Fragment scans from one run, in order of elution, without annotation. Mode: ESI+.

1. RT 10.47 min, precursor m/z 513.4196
质荷比  相对强度
511.743  639
511.368  426
511.326  546
510.807  472
510.579  610
510.344  527
492.556  388
481.157  583
474.461  361
472.967  407
471.107  361
468.885  537
442.969  546
401.128  444
371.163  361
323.175  509
306.923  472
306.898  453
226.950  999
171.023  379
158.958  463
151.152  481

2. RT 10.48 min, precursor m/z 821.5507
质荷比  相对强度
818.567  466
817.542  629
800.201  370
789.506  533
787.053  392
702.621  348
645.382  348
639.525  348
562.301  436
523.598  496
495.224  392
431.259  355
414.909  348
275.200  370
268.127  377
254.185  363
242.924  385
226.955  999
215.104  385
161.095  429
158.958  340
149.140  377

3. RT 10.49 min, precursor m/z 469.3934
质荷比  相对强度
467.538  933
467.318  101
466.824  103
466.533  999
466.429  68
466.363  97
465.439  117
459.405  87
456.844  76
430.358  86
332.817  76
325.965  68
252.873  95
242.280  87
229.006  70
205.179  74
178.968  84

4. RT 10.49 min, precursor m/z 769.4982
质荷比  相对强度
767.520  202
766.881  136
766.513  156
765.504  152
702.857  131
634.867  123
566.881  236
521.305  127
520.293  340
519.289  548
507.406  152
492.261  526
491.263  999
430.917  131
335.256  224
313.274  265
267.837  134
243.087  195
241.067  150
226.951  773
215.180  200
158.964  234

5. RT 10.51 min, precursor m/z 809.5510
质荷比  相对强度
809.539  999
807.522  185
792.541  25
791.530  35
723.450  21
722.447  65
721.450  85
709.458  24
693.438  23
679.441  33
639.418  19
583.350  23
581.334  40
570.330  20
569.329  34
550.290  25
525.305  61
498.312  25
497.312  67
423.272  20
373.113  30
302.090  19

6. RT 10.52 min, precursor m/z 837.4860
质荷比  相对强度
835.535  112
834.543  124
833.530  169
805.517  38
793.457  37
791.467  73
772.492  55
771.492  149
770.488  559
769.487  999
634.864  42
566.886  43
521.305  38
519.293  77
491.260  144
469.278  50
430.919  46
362.931  70
327.181  39
307.225  55
226.953  45
158.964  48

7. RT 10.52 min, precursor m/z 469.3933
质荷比  相对强度
469.387  999
467.792  63
467.541  786
467.452  56
467.316  84
466.532  679
466.304  69
466.115  60
424.467  54
406.211  59
398.828  80
355.290  77
307.230  129
281.800  53
270.319  60
242.289  89
226.957  63
192.059  269
183.084  56
123.044  90
116.051  72

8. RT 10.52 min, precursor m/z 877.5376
质荷比  相对强度
875.574  134
874.597  165
873.464  303
842.430  134
831.521  160
829.505  124
811.541  287
810.537  652
809.540  999
808.525  169
807.531  243
792.532  207
722.464  120
703.445  113
621.308  153
581.327  133
553.315  129
536.355  127
280.165  114
259.080  118
226.950  182
146.050  109

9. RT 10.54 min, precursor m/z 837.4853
质荷比  相对强度
835.547  97
834.547  224
833.538  151
815.226  46
791.478  94
772.499  44
771.497  193
770.835  57
770.490  480
769.647  80
769.486  999
702.945  48
702.873  61
566.885  53
519.295  82
498.308  79
491.264  107
470.292  63
466.205  44
430.926  53
314.858  44
226.949  58

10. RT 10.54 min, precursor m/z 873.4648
质荷比  相对强度
871.593  82
871.456  473
831.526  197
810.544  357
809.535  883
808.536  140
807.519  155
793.537  249
792.529  477
791.530  999
790.520  93
753.515  76
744.979  70
722.453  81
536.291  144
535.281  120
498.311  183
497.311  368
379.268  69
375.213  69
317.210  159
253.983  72

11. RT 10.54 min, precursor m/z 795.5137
质荷比  相对强度
795.503  999
793.542  969
792.523  105
791.536  126
725.657  109
721.963  104
543.280  130
537.312  137
519.293  216
518.267  150
517.269  163
497.302  272
495.305  105
494.273  137
493.290  109
354.207  104
334.239  131
183.068  117
180.043  120
164.111  118
159.113  105
133.113  113

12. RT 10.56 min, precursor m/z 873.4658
质荷比  相对强度
873.454  755
871.572  85
871.453  641
831.482  101
810.654  70
810.547  97
809.540  259
807.520  169
794.524  78
793.533  114
792.526  641
791.529  999
629.658  65
595.320  66
535.288  210
499.311  94
498.898  85
498.309  180
497.308  222
346.221  71
294.941  78
226.952  173

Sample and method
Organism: Cyanobacteria
MS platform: maXis
Preparation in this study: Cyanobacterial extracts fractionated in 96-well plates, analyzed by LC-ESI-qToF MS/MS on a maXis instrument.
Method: LC-ESI-qToF MS/MS, maXis
Title: Cyanobacteria
